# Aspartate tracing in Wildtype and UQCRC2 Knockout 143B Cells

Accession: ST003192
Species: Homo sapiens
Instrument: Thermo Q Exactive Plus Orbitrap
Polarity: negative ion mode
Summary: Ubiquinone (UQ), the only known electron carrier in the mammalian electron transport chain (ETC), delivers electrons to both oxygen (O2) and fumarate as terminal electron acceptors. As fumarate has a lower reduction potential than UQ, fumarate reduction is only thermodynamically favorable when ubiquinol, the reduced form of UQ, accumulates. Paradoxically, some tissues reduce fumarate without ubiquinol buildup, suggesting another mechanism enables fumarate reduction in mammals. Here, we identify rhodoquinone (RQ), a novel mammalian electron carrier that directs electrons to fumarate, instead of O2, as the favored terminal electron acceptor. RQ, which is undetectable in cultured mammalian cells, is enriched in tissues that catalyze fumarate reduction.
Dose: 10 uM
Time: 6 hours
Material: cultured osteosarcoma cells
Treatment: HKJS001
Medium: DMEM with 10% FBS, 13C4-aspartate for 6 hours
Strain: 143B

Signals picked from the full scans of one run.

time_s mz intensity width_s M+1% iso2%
77 128.034 4.6e5 9 8 -
77 143.070 3.4e5 17 - -
79 76.969 2.7e5 51 - -
81 94.979 6.1e5 48 - -
81 130.086 4.0e5 41 - -
84 106.040 4.1e5 17 - -
85 885.550 1.2e6 9 50 19
85 883.534 4.9e5 9 50 -
85 747.518 3.0e5 10 - -
85 836.543 2.7e5 9 41 -
86 485.282 1.1e6 7 31 5
86 473.282 8.1e5 7 32 5
87 764.523 3.2e5 13 50 -
87 748.528 2.7e5 14 46 -
87 339.199 1.9e6 16 21 4
88 536.504 4.0e5 9 37 -
88 722.513 2.8e5 14 50 -
88 325.184 3.5e6 20 20 5
90 766.539 5.0e5 17 51 -
90 868.570 4.1e5 13 49 -
91 818.555 4.7e5 17 54 -
91 842.555 3.5e5 16 48 -
91 870.586 2.8e5 22 - -
92 792.539 6.4e5 17 40 -
92 374.244 5.2e5 17 23 4
93 311.168 4.0e6 19 18 2
94 844.570 3.2e5 17 48 -
94 297.152 1.8e6 17 - -
95 846.586 6.2e5 25 52 -
95 763.561 3.6e5 20 50 -
96 265.147 4.8e5 25 15 -
97 820.571 1.6e6 25 51 15
97 298.156 3.0e5 17 9 -
100 794.554 4.5e5 26 43 -
100 269.131 3.3e5 12 19 -
101 227.201 2.7e6 17 15 1
101 89.023 2.8e5 67 - -
104 236.096 5.5e5 8 9 5
106 269.139 4.8e5 10 16 -
111 93.033 4.0e6 33 - -
113 121.028 8.1e5 9 - -
116 192.048 2.9e6 10 10 5
116 333.091 1.1e6 10 19 4
116 289.101 6.4e5 10 16 7
117 143.106 2.0e6 55 - -
117 121.028 8.0e5 4 - -
120 128.034 4.3e5 17 - -
123 129.091 2.2e6 20 - -
129 94.979 5.8e5 13 - -
129 285.126 7.7e5 6 16 2
130 207.011 3.3e5 7 12 -
132 129.054 1.5e6 9 7 -
132 202.107 4.6e5 6 - -
132 128.034 4.3e5 7 - -
132 236.092 3.1e5 4 14 -
132 526.165 2.7e5 6 31 -
135 123.044 8.2e5 6 - -
137 121.028 8.4e5 16 - -
139 93.033 3.9e6 16 - -
139 123.044 7.6e5 6 - -
139 130.086 3.4e5 12 - -
140 213.963 8.4e5 15 - -
140 143.070 3.5e5 19 - -
142 128.034 4.7e5 10 - -
142 76.969 2.7e5 67 - -
145 134.006 8.0e5 22 9 5
146 130.086 3.7e5 10 - -
148 129.091 2.2e6 29 - -
148 123.044 8.0e5 9 - -
148 143.070 3.5e5 18 - -
152 91.021 2.9e5 9 - -
154 106.040 8.5e5 9 - -
154 89.023 2.8e5 36 - -
154 107.035 2.7e5 9 - -
158 128.034 4.4e5 12 - -
161 249.022 7.1e5 13 13 5
161 129.054 2.8e5 6 - -
162 121.028 9.0e5 12 - -
170 129.054 2.9e5 13 - -
171 123.044 8.2e5 23 - -
171 115.039 2.8e5 12 - -
171 141.091 2.7e5 199 - -
173 129.091 2.2e6 13 - -
173 94.979 6.2e5 29 - -
174 93.033 3.8e6 28 - -
178 121.028 9.2e5 10 - -
178 101.059 3.9e5 281 - -
180 143.070 3.0e5 9 - -
183 190.053 8.0e5 31 9 5
184 93.033 3.7e6 18 - -
184 106.040 6.0e5 12 - -
186 121.028 9.8e5 12 - -
186 94.979 6.1e5 10 - -
190 129.054 3.1e5 12 - -
193 128.034 4.1e5 10 - -
193 143.070 3.5e5 29 - -
193 130.086 3.2e5 6 - -
197 143.106 1.6e6 119 - -
197 353.048 4.1e5 18 - -
199 166.053 2.0e6 108 - -
199 121.028 8.9e5 10 - -
200 128.034 4.5e5 6 - -
202 106.040 3.0e5 9 - -
202 129.054 2.8e5 15 - -
208 130.086 3.4e5 9 - -
212 93.033 3.7e6 9 - -
215 183.065 5.0e5 18 12 -
216 121.028 8.6e5 13 - -
219 94.979 5.8e5 6 - -
219 128.034 4.6e5 7 - -
219 143.070 3.3e5 28 - -
221 93.033 3.8e6 16 - -
221 123.044 8.5e5 9 - -
222 121.028 9.0e5 10 - -
225 168.065 6.0e5 19 13 -
226 123.044 8.6e5 6 - -
228 129.054 2.7e5 13 - -
229 94.979 6.0e5 4 - -
229 133.990 5.7e5 20 - -
229 128.034 4.8e5 6 - -
235 94.979 6.2e5 6 - -
235 94.036 2.8e5 66 - -
237 121.028 8.7e5 10 - -
245 123.044 7.9e5 15 - -
245 94.979 5.9e5 7 - -
245 128.034 4.3e5 12 - -
245 143.070 3.0e5 6 - -
247 129.054 2.8e5 7 8 -
250 143.070 3.1e5 6 - -
253 121.028 8.9e5 9 - -
253 128.034 4.1e5 7 - -
259 94.979 6.1e5 7 - -
260 93.033 3.9e6 19 8 -
260 106.040 9.1e5 6 - -
260 121.028 8.9e5 7 - -
260 123.044 8.8e5 30 - -
260 128.034 4.6e5 6 - -
260 143.070 3.3e5 13 - -
260 107.035 2.8e5 6 - -
267 88.039 6.0e5 13 - -
272 121.028 8.8e5 12 - -
272 143.070 2.8e5 9 - -
273 146.081 6.4e5 20 7 -
273 429.190 3.7e5 23 17 -
273 240.085 3.5e5 30 11 -
273 220.106 3.1e5 22 13 -
276 218.102 3.4e7 23 10 -
276 93.033 3.8e6 20 - -
276 437.213 2.4e6 19 20 4
276 459.196 5.9e5 20 19 -
276 128.034 4.8e5 6 - -
277 110.974 7.0e5 17 - -
277 94.979 6.0e5 9 - -
278 445.199 3.7e5 16 - -
279 129.091 2.1e6 9 8 1
279 129.054 3.0e5 22 - -
280 281.099 3.2e5 32 - -
280 89.023 2.9e5 39 - -
283 129.091 1.9e6 7 - -
285 121.028 8.4e5 6 - -
285 129.054 2.8e5 26 - -
286 147.044 3.8e5 7 - -
287 143.070 3.2e5 9 - -
289 94.979 6.1e5 12 - -
290 164.070 8.2e6 14 10 -
290 147.044 4.6e5 9 12 -
292 190.071 4.0e5 14 - -
293 101.023 2.8e5 91 - -
295 93.033 3.7e6 7 - -
295 129.091 1.9e6 16 - -
296 94.979 6.6e5 4 - -
296 181.049 5.6e5 16 9 -
296 82.953 3.6e5 19 - -
296 76.968 3.0e5 30 - -
298 106.040 9.6e5 7 - -
298 107.035 3.3e5 6 - -
301 123.044 8.8e5 20 - -
301 130.086 4.3e5 16 - -
301 143.070 3.4e5 19 - -
302 121.028 9.0e5 15 - -
302 94.979 7.0e5 7 - -
306 93.033 3.6e6 42 - -
306 76.969 2.8e5 7 - -
308 143.106 1.4e6 22 - -
308 106.040 1.1e6 6 - -
308 107.035 3.9e5 6 - -
308 109.039 2.8e5 6 - -
309 94.036 2.7e5 32 - -
311 121.028 8.6e5 6 - -
312 89.023 2.2e6 7 - -
315 160.060 2.8e5 17 9 -
317 89.023 5.1e6 4 - -
319 121.028 8.9e5 9 - -
319 169.097 3.1e5 54 - -
319 129.054 3.0e5 19 - -
321 130.086 1.0e7 36 7 1
325 89.023 8.2e6 16 3 1
332 129.091 1.9e6 30 8 -
332 121.028 9.2e5 16 - -
332 94.979 8.3e5 19 - -
